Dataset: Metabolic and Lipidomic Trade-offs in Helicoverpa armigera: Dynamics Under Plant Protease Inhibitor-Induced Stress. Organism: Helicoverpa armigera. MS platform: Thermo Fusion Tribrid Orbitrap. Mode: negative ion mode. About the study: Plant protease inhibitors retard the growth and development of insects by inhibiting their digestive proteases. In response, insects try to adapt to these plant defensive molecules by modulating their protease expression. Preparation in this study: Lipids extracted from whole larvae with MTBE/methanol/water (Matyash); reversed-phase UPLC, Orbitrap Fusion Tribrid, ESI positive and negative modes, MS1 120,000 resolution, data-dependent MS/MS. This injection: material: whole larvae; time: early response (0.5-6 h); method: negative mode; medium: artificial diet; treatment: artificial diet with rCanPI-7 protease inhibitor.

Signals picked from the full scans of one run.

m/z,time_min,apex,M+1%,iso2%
495.3148,5.63,2.9e4,28,-
782.8311,5.63,2.9e4,-,-
512.3591,5.63,2.8e4,-,-
740.8464,5.63,2.2e4,-,-
566.9028,5.63,1.9e4,-,-
734.8291,5.63,1.7e4,-,-
716.8401,5.63,1.6e4,-,-
496.9488,5.63,1.2e4,-,-
758.7675,5.63,1.1e4,-,-
786.8428,5.66,3.3e4,28,-
500.2077,5.66,3.0e4,-,-
860.8471,5.66,2.3e4,-,-
502.3301,5.66,1.2e4,-,-
928.8344,5.66,1.1e4,-,-
772.8023,5.66,1.0e4,-,-
780.8258,5.66,9.9e3,-,-
844.8017,5.66,9.7e3,-,-
730.8161,5.66,9.2e3,-,-
702.8779,5.66,9.2e3,-,-
792.8599,5.69,4.7e4,17,-
460.3043,5.69,2.8e4,29,-
587.2991,5.69,2.1e4,39,-
568.1951,5.69,2.0e4,-,-
854.8302,5.69,1.9e4,-,-
808.8338,5.69,1.7e4,-,-
528.2917,5.69,1.7e4,-,-
311.2015,5.69,1.0e4,-,-
665.3158,5.69,9.7e3,-,-
1057.2569,5.69,9.3e3,-,-
649.3333,5.72,6.2e4,35,-
717.3208,5.72,3.7e4,42,-
260.8735,5.72,3.5e4,-,-
785.3082,5.72,3.0e4,49,-
853.2956,5.72,2.6e4,47,-
921.2831,5.72,1.6e4,-,-
776.8142,5.72,1.5e4,-,-
989.2699,5.72,1.4e4,-,-
690.7802,5.72,1.3e4,-,-
651.8713,5.72,1.2e4,-,-
639.3047,5.72,1.1e4,-,-
571.3173,5.72,1.1e4,-,-
596.2793,5.72,1.0e4,-,-
616.8454,5.72,9.4e3,-,-
625.4689,5.75,1.2e4,-,-
455.2108,5.78,4.2e4,-,-
395.1527,5.81,5.5e4,-,-
454.2025,5.81,2.8e4,-,-
412.2888,5.81,2.3e4,25,-
254.9262,5.81,2.3e4,-,-
403.2969,5.81,2.0e4,-,-
394.3232,5.81,1.7e4,-,-
721.5373,5.84,7.0e4,42,-
609.5098,5.84,6.6e4,47,-
285.2433,5.84,3.6e4,18,-
451.1142,5.84,3.6e4,24,65
350.8427,5.84,3.6e4,-,-
418.8301,5.84,3.3e4,-,-
486.8176,5.84,2.9e4,-,-
643.4190,5.84,2.8e4,33,-
328.8608,5.84,2.1e4,-,-
430.9280,5.84,2.1e4,-,-
551.1823,5.84,2.0e4,-,-
328.1682,5.84,2.0e4,-,-
371.9006,5.84,2.0e4,-,-
483.1949,5.84,1.8e4,-,-
474.2856,5.84,1.8e4,-,-
523.3636,5.84,1.8e4,-,-
715.3700,5.84,1.7e4,38,-
622.7924,5.84,1.7e4,-,-
581.4549,5.84,1.6e4,54,-
526.8661,5.84,1.5e4,-,-
279.2402,5.84,1.3e4,-,-
921.3918,5.84,1.1e4,-,-
779.3941,5.84,1.0e4,-,-
427.1634,5.84,1.0e4,-,-
398.1318,5.86,9.0e4,16,31
468.8963,5.86,8.0e4,8,8
265.1478,5.86,6.7e4,14,-
347.2201,5.86,6.2e4,19,-
457.1125,5.86,6.1e4,19,45
536.8839,5.86,5.9e4,12,-
559.4730,5.86,5.3e4,34,-
466.1661,5.86,5.1e4,23,-
400.9089,5.86,4.8e4,-,-
454.1131,5.86,4.0e4,-,-
390.9011,5.86,3.8e4,-,-
322.9135,5.86,3.7e4,-,-
299.9188,5.86,3.5e4,-,-
609.4740,5.86,3.1e4,45,-
311.1685,5.86,3.1e4,-,-
325.1840,5.86,3.1e4,-,-
329.1522,5.86,3.1e4,-,-
458.8883,5.86,2.8e4,-,-
456.1136,5.86,2.7e4,-,-
332.9216,5.86,2.6e4,-,-
554.8050,5.86,2.6e4,-,-
507.3147,5.86,2.3e4,-,-
390.8916,5.86,2.2e4,-,-
322.9042,5.86,2.1e4,-,-
509.3303,5.86,2.1e4,-,-
